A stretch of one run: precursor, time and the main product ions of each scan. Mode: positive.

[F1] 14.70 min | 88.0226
    77.998,100
    81.935,59

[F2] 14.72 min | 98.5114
    77.997,5
    83.941,3
    84.922,4
    86.037,4
    87.004,92
    87.097,2
    88.000,3
    88.019,4
    95.010,19
    95.032,3
    96.009,100
    97.010,20

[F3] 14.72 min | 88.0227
    86.006,100

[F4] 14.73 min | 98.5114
    77.998,6
    86.008,4
    86.919,4
    87.004,95
    88.020,3
    90.005,3
    90.949,2
    95.011,12
    95.031,2
    96.008,100
    97.010,9

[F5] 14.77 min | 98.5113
    78.000,7
    79.015,2
    86.005,8
    87.004,88
    88.005,2
    89.941,2
    90.059,2
    90.947,5
    95.011,5
    95.034,1
    96.008,100
    97.008,9

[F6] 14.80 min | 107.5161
    78.994,20
    79.937,16
    86.005,41
    87.002,75
    88.954,9
    90.896,14
    90.947,15
    95.012,100
    98.010,24
    100.008,25
    104.016,27
    104.034,21

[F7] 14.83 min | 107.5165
    86.006,100
    88.009,24
    90.950,26
    95.011,56
    95.969,19
    96.010,27
    97.007,20
    104.019,23
    104.036,28

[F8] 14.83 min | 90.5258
    77.997,2
    78.997,1
    79.018,4
    81.938,1
    86.014,2
    87.004,100
    88.006,7
    88.023,20

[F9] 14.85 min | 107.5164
    78.993,32
    85.952,27
    86.004,100
    87.004,83
    95.010,100
    97.010,43
    99.002,37

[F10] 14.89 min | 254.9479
    116.019,9
    117.979,7
    138.964,10
    167.916,12
    169.930,31
    170.934,7
    186.932,10
    191.935,11
    192.984,10
    194.933,8
    195.912,19
    208.911,9
    210.933,7
    212.921,10
    213.922,100
    214.921,9
    217.942,9
    230.952,8
    231.931,38
    231.989,13
    234.952,11
    236.933,11
    237.937,18
    239.913,11
    249.948,13
    250.942,15
    251.917,10
    254.945,57

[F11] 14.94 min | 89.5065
    77.998,7
    82.993,1
    84.004,1
    86.005,8
    86.907,1
    87.004,100
    88.006,2

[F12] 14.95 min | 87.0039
    77.999,10
    84.958,13
    87.003,100

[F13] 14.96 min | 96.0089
    78.002,10
    81.937,4
    83.040,7
    87.005,100
    87.096,7
    88.943,6
    96.010,85

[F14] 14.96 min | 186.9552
    86.019,8
    88.939,9
    97.967,16
    99.969,8
    100.945,10
    105.936,16
    114.969,23
    115.968,12
    116.972,18
    117.980,10
    119.949,19
    119.973,11
    120.947,14
    123.943,15
    125.963,15
    127.978,9
    128.069,13
    128.948,27
    136.950,10
    145.929,17
    153.956,34
    157.102,10
    159.969,9
    161.945,9
    162.012,11
    163.940,52
    173.966,9
    181.951,100

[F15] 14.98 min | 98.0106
    76.040,1
    77.998,3
    83.000,5
    86.005,16
    87.004,100
    88.003,3
    88.949,5
    90.947,11
    91.947,2
    95.010,5
    96.009,39
    96.057,3

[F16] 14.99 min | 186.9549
    74.952,14
    84.960,8
    89.938,13
    94.945,8
    105.936,28
    113.962,13
    114.975,12
    116.970,12
    117.978,41
    118.943,66
    118.987,10
    119.947,15
    128.932,8
    128.952,36
    135.943,38
    136.953,35
    140.949,8
    145.927,38
    146.959,24
    153.956,42
    154.955,11
    155.965,8
    159.968,13
    161.947,21
    162.006,15
    163.939,100
    180.963,9
    181.948,100

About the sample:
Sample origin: Citrus sinensis
Instrument: maXis 4G
Preparation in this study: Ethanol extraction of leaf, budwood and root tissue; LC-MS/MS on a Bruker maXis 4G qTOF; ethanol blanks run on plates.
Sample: health: Sick; setting: orchard grove; material: Budwood; strain: Parson Brown scion; genotype: rootstock Sour Orange; disease rating: 3.5; extract: ethanol
Data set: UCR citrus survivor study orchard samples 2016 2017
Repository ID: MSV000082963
